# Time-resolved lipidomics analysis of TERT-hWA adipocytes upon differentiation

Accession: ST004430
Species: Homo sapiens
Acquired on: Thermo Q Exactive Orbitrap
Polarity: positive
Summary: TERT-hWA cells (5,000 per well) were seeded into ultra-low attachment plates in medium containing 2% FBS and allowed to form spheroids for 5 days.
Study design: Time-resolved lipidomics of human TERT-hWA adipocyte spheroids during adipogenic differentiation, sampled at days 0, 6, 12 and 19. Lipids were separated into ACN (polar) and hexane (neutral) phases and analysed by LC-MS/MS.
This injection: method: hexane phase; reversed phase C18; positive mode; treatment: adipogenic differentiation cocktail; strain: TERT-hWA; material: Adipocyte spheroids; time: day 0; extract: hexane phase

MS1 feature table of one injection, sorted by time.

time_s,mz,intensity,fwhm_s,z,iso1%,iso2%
159,294.1702,2.1e4,19,-,-,-
159,287.2005,2.0e4,24,-,-,-
162,496.3852,1.9e5,14,-,-,-
162,331.2246,1.9e5,16,1,23,-
162,326.2693,1.9e5,19,1,24,-
162,688.5216,1.2e5,16,1,37,-
162,352.2485,4.8e4,19,-,-,-
162,374.8396,3.8e4,190,-,-,-
162,285.2428,3.0e4,75,-,-,-
162,560.4165,2.9e4,14,-,-,-
162,302.2694,2.8e4,22,-,-,-
162,404.8391,2.1e4,19,-,-,-
162,285.9642,1.6e4,27,-,-,-
165,312.3628,1.9e5,107,1,28,-
165,284.3315,1.1e5,193,1,24,-
165,356.3528,6.0e4,207,-,-,-
165,516.3904,5.0e4,19,-,-,-
165,344.2800,2.4e4,32,-,-,-
167,644.4956,1.7e5,19,1,36,-
167,288.9223,1.2e5,354,-,-,-
167,430.8412,5.4e4,252,-,-,-
167,702.5372,4.2e4,273,-,-,-
167,311.2948,3.8e4,13,-,-,-
167,526.3972,3.0e4,13,-,-,-
170,658.5110,9.8e4,43,-,-,-
170,472.3643,5.6e4,19,-,-,-
170,482.3703,4.1e4,16,-,-,-
170,305.2462,2.1e4,16,-,-,-
170,284.2221,2.1e4,16,-,-,-
173,442.3172,3.3e4,13,-,-,-
173,309.2422,2.3e4,11,-,-,-
173,418.3534,2.3e4,11,-,-,-
175,348.8256,7.2e4,383,-,-,-
175,428.3377,5.5e4,24,-,-,-
175,436.3640,4.8e4,11,-,-,-
175,615.4880,4.6e4,493,-,-,-
175,380.1992,3.1e4,69,-,-,-
175,264.8527,1.9e4,48,-,-,-
178,388.2708,1.7e5,11,-,-,-
178,365.1939,8.6e4,11,-,-,-
178,384.3113,5.6e4,19,-,-,-
178,412.3425,5.4e4,13,-,-,-
178,378.3005,3.9e4,21,-,-,-
178,394.3173,3.8e4,16,-,-,-
178,346.2956,2.5e4,32,-,-,-
178,267.1206,2.4e4,27,-,-,-
181,648.4691,7.4e4,11,-,-,-
181,398.2907,4.1e4,13,-,-,-
181,474.3590,2.7e4,11,-,-,-
181,360.2387,2.5e4,61,-,-,-
181,287.1546,2.5e4,43,-,-,-
181,542.7600,2.2e4,56,-,-,-
183,392.3374,7.6e4,16,-,-,-
183,571.4616,7.5e4,223,-,-,-
183,510.4008,6.2e4,13,-,-,-
183,544.3855,5.9e4,11,-,-,-
183,416.3014,3.4e4,21,-,-,-
183,299.2584,2.4e4,123,-,-,-
183,350.2909,2.3e4,29,-,-,-
186,604.4428,1.6e5,11,-,-,-
186,402.2857,1.4e5,8,-,-,-
186,323.2218,1.1e5,13,-,-,-
186,386.2907,1.0e5,16,-,-,-
186,344.3163,3.4e4,128,-,-,-
186,360.2090,2.3e4,48,-,-,-
186,392.2657,2.2e4,29,-,-,-
189,306.2430,1.4e5,13,-,-,-
189,407.2698,1.2e5,11,-,-,-
189,269.0747,4.0e4,136,-,-,-
189,366.2642,3.2e4,53,-,-,-
189,485.1133,3.0e4,19,-,-,-
189,321.2060,2.7e4,19,-,-,-
189,432.8378,2.2e4,16,-,-,-
191,466.3748,8.5e4,13,-,-,-
191,530.3488,7.2e4,13,-,-,-
191,500.3592,6.4e4,13,-,-,-
191,303.2319,3.5e4,123,-,-,-
194,363.3107,1.5e5,16,-,-,-
194,480.1580,1.2e5,24,1,37,-
194,463.1315,9.8e4,24,-,-,-
197,320.2799,1.2e5,13,-,-,-
197,289.2528,1.1e5,13,-,-,-
197,336.2903,1.1e5,16,-,-,-
197,313.2140,9.8e4,16,-,-,-
197,348.3112,9.7e4,13,-,-,-
197,530.3695,7.3e4,11,-,-,-
197,273.2213,6.9e4,32,-,-,-
197,255.2109,3.2e4,11,-,-,-
197,305.2456,2.1e4,13,-,-,-
199,422.3483,8.6e4,13,-,-,-
199,358.2955,8.5e4,13,-,-,-
199,456.3327,8.3e4,13,-,-,-
199,313.2374,8.0e4,11,-,-,-
199,416.3740,3.1e4,115,-,-,-
199,334.3045,2.9e4,37,-,-,-
199,401.4107,2.4e4,50,-,-,-
199,378.9007,2.3e4,56,-,-,-
199,295.2633,2.1e4,19,-,-,-
202,253.1802,1.3e5,27,-,-,-
202,341.2668,5.4e4,11,-,-,-
202,362.8534,5.3e4,244,-,-,-
204,450.3219,8.8e4,171,-,-,-
204,432.3691,5.1e4,16,-,-,-
204,409.2930,3.4e4,19,-,-,-
204,370.1292,3.1e4,174,-,-,-
204,446.8266,2.7e4,96,-,-,-
204,364.1758,2.3e4,50,-,-,-
204,394.2592,2.2e4,118,-,-,-
204,302.2694,2.0e4,21,-,-,-
204,309.2842,2.0e4,13,-,-,-
207,390.2856,1.3e5,13,-,-,-
207,356.3164,5.1e4,29,-,-,-
207,430.3899,3.9e4,56,-,-,-
207,342.3371,3.0e4,69,-,-,-
207,620.7767,2.9e4,93,-,-,-
207,335.2559,2.7e4,32,-,-,-
207,291.1953,2.6e4,11,-,-,-
207,280.2486,2.3e4,112,-,-,-
210,418.3170,1.7e5,16,1,25,-
210,412.3063,7.8e4,13,-,-,-
210,390.3007,6.9e4,21,-,-,-
210,500.3955,6.4e4,11,-,-,-
210,440.3387,4.0e4,11,-,-,-
210,626.8454,2.6e4,42,-,-,-
210,296.8627,2.2e4,19,-,-,-
210,266.1966,2.1e4,24,-,-,-
210,674.7747,2.1e4,29,-,-,-
212,448.3642,1.1e5,11,-,-,-
212,378.3220,1.0e5,16,-,-,-
212,498.8278,4.2e4,203,-,-,-
212,329.3611,3.4e4,152,-,-,-
212,432.7988,3.3e4,161,-,-,-
212,385.1542,3.0e4,104,-,-,-
212,254.2482,2.8e4,34,-,-,-
212,336.2382,2.5e4,27,-,-,-
212,634.8031,2.2e4,80,-,-,-
212,405.2641,2.1e4,77,-,-,-
215,492.3330,1.5e5,13,-,-,-
215,429.2627,1.5e5,21,1,31,-
215,446.3484,1.0e5,11,-,-,-
215,307.8571,4.1e4,327,-,-,-
215,476.7691,2.9e4,136,-,-,-
215,451.3258,2.8e4,66,-,-,-
215,491.8761,2.3e4,19,-,-,-
215,408.2601,2.1e4,16,-,-,-
218,468.8156,4.5e4,139,-,-,-
218,513.3887,3.2e4,40,-,-,-
218,387.1554,2.4e4,24,-,-,-
218,698.7929,2.4e4,48,-,-,-
218,583.2089,2.2e4,29,-,-,-
218,313.1623,2.2e4,27,-,-,-
220,333.3002,1.6e5,53,-,-,-
220,456.2306,1.3e5,53,1,24,-
220,355.2815,3.4e4,50,-,-,-
220,538.8002,3.4e4,134,-,-,-
220,346.2956,3.3e4,21,-,-,-
220,535.4012,3.1e4,50,-,-,-
220,474.7722,3.1e4,136,-,-,-
220,394.2962,2.6e4,32,-,-,-
220,427.8472,2.1e4,27,-,-,-
220,515.8925,2.0e4,16,-,-,-
223,375.1958,1.3e5,11,-,-,-
223,380.2799,1.2e5,19,-,-,-
223,335.2217,9.6e4,29,-,-,-
223,456.3690,8.6e4,13,-,-,-
223,368.2800,7.1e4,16,-,-,-
223,411.1726,5.2e4,78,-,-,-
223,444.2874,4.0e4,99,-,-,-
223,357.2039,3.9e4,21,-,-,-
223,362.3632,3.8e4,50,-,-,-
223,496.8268,3.1e4,61,-,-,-
223,389.2688,3.0e4,19,-,-,-
223,554.7860,2.7e4,88,-,-,-
223,261.1101,2.6e4,118,-,-,-
223,301.9007,2.4e4,83,-,-,-
223,436.3641,2.3e4,40,-,-,-
223,276.1811,2.0e4,29,-,-,-
226,422.3848,9.2e4,150,1,24,-
226,271.0331,5.0e4,126,-,-,-
226,427.2460,3.0e4,77,-,-,-
226,362.3270,2.9e4,13,-,-,-
226,303.2721,2.6e4,11,-,-,-
226,317.8858,2.3e4,72,-,-,-
226,347.3160,2.1e4,27,-,-,-
226,295.1521,2.1e4,29,-,-,-
228,334.2954,6.3e4,43,-,-,-
228,402.3008,2.9e4,11,-,-,-
228,269.1749,2.9e4,45,-,-,-
228,311.2949,2.7e4,42,-,-,-
228,311.1469,2.6e4,104,-,-,-
228,268.1548,2.5e4,40,-,-,-
228,393.2868,2.2e4,16,-,-,-
228,284.2225,2.0e4,11,-,-,-
231,716.5530,5.2e4,11,-,-,-
231,297.2792,3.1e4,93,-,-,-
231,606.7876,3.0e4,85,-,-,-
231,375.0669,2.7e4,158,-,-,-
231,640.8341,2.6e4,50,-,-,-
231,430.4090,2.4e4,27,-,-,-
231,446.8884,2.4e4,16,-,-,-
231,251.0005,2.1e4,42,-,-,-
231,340.2121,2.0e4,11,-,-,-
234,460.3062,3.3e4,13,-,-,-
236,412.3430,1.2e5,14,-,-,-
236,672.5263,1.1e5,16,-,-,-
236,440.8699,1.0e5,171,-,-,-
236,422.2905,7.1e4,177,-,-,-
236,492.8849,6.2e4,54,-,-,-
236,406.2445,4.6e4,150,-,-,-
239,474.3431,1.9e5,8,-,-,-
239,529.2065,1.3e5,8,-,-,-
239,475.3742,1.1e5,11,-,-,-
239,364.3063,1.1e5,27,-,-,-
239,452.3377,9.6e4,204,1,33,-
239,682.3642,8.8e4,91,-,-,-
239,356.9099,8.2e4,185,-,-,-
239,654.3329,7.5e4,96,-,-,-
239,292.2123,5.8e4,35,-,-,-
239,356.3884,5.6e4,27,-,-,-
239,298.3472,5.0e4,147,-,-,-
242,270.2795,1.9e5,16,-,-,-
242,628.5004,1.3e5,24,-,-,-
242,377.3270,1.0e5,22,-,-,-
242,629.5044,9.1e4,14,-,-,-
242,300.2779,8.6e4,16,-,-,-
242,372.8823,8.4e4,274,-,-,-
242,276.1193,7.5e4,40,-,-,-
242,416.8131,7.5e4,448,-,-,-
242,378.2126,6.7e4,19,-,-,-
242,424.8976,5.8e4,260,-,-,-
242,320.2795,5.3e4,19,-,-,-
242,346.8805,5.2e4,220,-,-,-
242,659.5144,4.9e4,126,-,-,-
242,293.1733,4.5e4,61,-,-,-
242,370.3686,4.2e4,115,-,-,-
242,283.2258,3.9e4,51,-,-,-
242,310.8512,3.5e4,153,-,-,-
242,261.2217,3.3e4,120,-,-,-
245,256.2638,1.5e5,51,-,-,-
245,775.4765,7.4e4,14,-,-,-
245,466.4111,5.3e4,115,-,-,-
245,566.8148,3.8e4,131,-,-,-
245,457.2778,3.5e4,118,-,-,-
247,454.3314,8.1e4,19,-,-,-
247,508.8577,6.2e4,244,-,-,-
247,314.2330,3.3e4,27,-,-,-
247,576.8452,3.1e4,147,-,-,-
250,369.3845,7.5e4,22,-,-,-
250,423.2907,4.7e4,24,-,-,-
250,441.3007,3.5e4,35,-,-,-
250,508.1895,3.4e4,48,-,-,-
250,401.4108,3.1e4,35,-,-,-
253,623.4537,3.7e4,32,-,-,-
253,422.3480,3.4e4,16,-,-,-
253,462.1470,2.9e4,72,-,-,-
253,349.2373,2.7e4,32,-,-,-
253,362.8662,2.6e4,37,-,-,-
253,385.8738,2.4e4,19,-,-,-
255,582.2082,1.7e5,21,1,45,31
255,405.1832,1.5e5,13,-,-,-
255,398.2700,7.1e4,16,-,-,-
255,537.1494,2.3e4,19,-,-,-
258,275.2374,3.3e4,96,-,-,-
261,371.1017,5.2e4,54,-,-,-
261,601.4407,3.9e4,35,-,-,-
261,378.3347,3.0e4,37,-,-,-
263,313.2740,9.0e4,75,-,-,-
263,335.2559,8.5e4,16,-,-,-
263,579.4275,5.0e4,56,2,71,-
263,344.3165,3.2e4,27,-,-,-
263,285.0640,2.6e4,19,-,-,-
263,323.1903,2.3e4,40,-,-,-
266,330.3007,1.5e5,16,-,-,-
266,557.4145,6.4e4,27,2,68,-
266,295.2635,5.1e4,13,-,-,-
266,420.3329,2.4e4,27,-,-,-
269,325.3104,2.9e4,32,-,-,-
269,251.0005,2.4e4,21,-,-,-
269,299.2586,2.3e4,29,-,-,-
271,288.2325,1.4e5,11,-,-,-
271,535.4014,8.2e4,24,2,55,-
271,282.2796,7.3e4,18,-,-,-
271,391.3420,6.8e4,18,-,-,-
271,422.7696,2.5e4,29,-,-,-
271,788.6105,2.4e4,24,-,-,-
271,495.8342,2.2e4,13,-,-,-
271,564.8151,2.1e4,19,-,-,-
274,400.2852,1.0e5,8,-,-,-
274,513.3883,8.8e4,29,2,54,-
274,365.2670,2.4e4,19,-,-,-
277,470.3639,1.8e5,11,-,-,-
277,474.7721,2.6e4,27,-,-,-
277,283.1523,2.5e4,24,-,-,-
279,315.0453,1.8e5,11,-,-,-
279,347.3159,1.4e5,13,-,-,-
279,317.0424,1.1e5,11,-,-,-
279,491.3746,9.3e4,27,2,51,-
279,369.2981,3.6e4,32,-,-,-
279,480.1580,3.2e4,70,-,-,-
279,278.2694,3.2e4,32,-,-,-
279,427.2463,2.9e4,27,-,-,-
279,251.1275,2.6e4,21,-,-,-
279,499.9051,2.2e4,19,-,-,-
282,469.3621,6.3e4,27,2,71,-
282,407.3332,5.0e4,94,-,-,-
282,327.3818,3.4e4,70,-,-,-
285,429.4058,1.4e5,113,-,-,-
285,385.2355,9.7e4,97,-,-,-
285,484.8012,5.7e4,453,-,-,-
285,315.2323,5.2e4,16,-,-,-
285,399.1784,2.4e4,19,-,-,-
287,325.2716,1.1e5,27,-,-,-
287,385.3510,4.2e4,75,-,-,-
287,336.2385,3.3e4,51,-,-,-
287,286.2744,3.1e4,56,-,-,-
287,876.6618,3.0e4,19,-,-,-
290,304.2930,5.0e4,21,-,-,-
290,583.8794,3.2e4,24,-,-,-
290,292.2122,2.8e4,46,-,-,-
290,708.8205,2.8e4,37,-,-,-
290,896.7982,2.6e4,30,-,-,-
290,251.2007,2.5e4,29,-,-,-
293,415.2495,1.1e5,11,-,-,-
293,764.4997,4.8e4,11,-,-,-
293,372.3475,4.2e4,64,-,-,-
293,280.2123,4.0e4,78,-,-,-
293,832.6362,3.6e4,11,-,-,-
295,358.8544,1.4e5,520,-,-,-
295,371.2584,1.0e5,11,-,-,-
295,450.3800,4.2e4,72,-,-,-
295,432.7989,3.0e4,56,-,-,-
295,302.2329,2.8e4,53,-,-,-
298,536.1665,5.0e4,174,-,-,-
298,788.6106,3.9e4,16,-,-,-
301,356.2796,1.2e5,81,-,-,-
301,359.2544,6.2e4,480,-,-,-
301,386.3271,6.1e4,27,-,-,-
301,744.5838,5.8e4,22,-,-,-
301,406.3523,5.5e4,94,-,-,-
301,399.2514,5.3e4,145,-,-,-
301,552.7891,5.2e4,397,-,-,-
301,444.2874,5.2e4,367,-,-,-
301,955.4983,3.7e4,22,-,-,-
301,422.3043,3.0e4,24,-,-,-
301,331.2035,2.7e4,32,-,-,-
303,430.4094,5.3e4,75,-,-,-
303,620.7766,4.7e4,367,-,-,-
306,406.3296,1.7e5,113,-,-,-
306,384.3478,1.5e5,113,-,-,-
306,493.3506,7.4e4,24,-,-,-
306,488.3951,6.4e4,32,-,-,-
306,465.2984,6.3e4,19,-,-,-
306,637.9706,4.6e4,51,-,-,-
309,377.2692,7.5e4,67,-,-,-
309,927.5029,6.6e4,35,-,-,-
309,700.5575,5.4e4,27,-,-,-
309,327.1419,3.8e4,22,-,-,-
309,740.7660,3.5e4,13,-,-,-
309,384.3840,3.4e4,24,-,-,-
312,656.5313,5.7e4,19,-,-,-
312,340.3942,5.2e4,38,-,-,-
312,365.2665,5.1e4,13,-,-,-
312,615.9576,4.8e4,43,-,-,-
312,261.2428,4.2e4,67,-,-,-
312,271.1155,4.2e4,115,-,-,-
312,911.5289,3.9e4,27,-,-,-
312,343.2846,3.8e4,30,-,-,-
312,360.2386,3.2e4,67,-,-,-
314,474.3587,1.1e5,13,-,-,-
314,355.2273,8.1e4,11,-,-,-
314,444.3237,6.3e4,73,-,-,-
314,399.2667,5.3e4,51,-,-,-
314,392.2666,4.1e4,62,-,-,-
314,906.5734,4.0e4,30,-,-,-
314,251.1642,3.0e4,70,-,-,-
317,339.2875,1.1e5,24,-,-,-
317,612.5050,7.1e4,13,-,-,-
317,659.4823,6.7e4,43,-,-,-
317,284.1863,4.9e4,397,-,-,-
317,681.4953,4.8e4,51,-,-,-
317,928.5067,4.1e4,30,-,-,-
317,404.2647,2.8e4,22,-,-,-
317,340.2121,2.7e4,80,-,-,-
320,656.2269,1.4e5,19,1,51,-
320,637.4692,6.8e4,56,-,-,-
320,357.3003,6.7e4,43,-,-,-
320,378.2127,3.5e4,43,-,-,-
320,298.3471,3.4e4,24,-,-,-
320,374.8393,3.1e4,35,-,-,-
320,330.2640,2.6e4,16,-,-,-
322,568.4788,7.0e4,16,-,-,-
322,311.2949,4.2e4,78,-,-,-
322,376.2331,3.3e4,24,-,-,-
322,688.7635,3.2e4,80,-,-,-
322,276.2172,2.8e4,19,-,-,-
325,488.3743,9.1e4,13,-,-,-
325,593.4428,7.7e4,59,2,77,-
325,329.3527,7.2e4,11,-,-,-
325,571.4295,6.8e4,49,2,74,-
325,252.1811,3.4e4,94,-,-,-
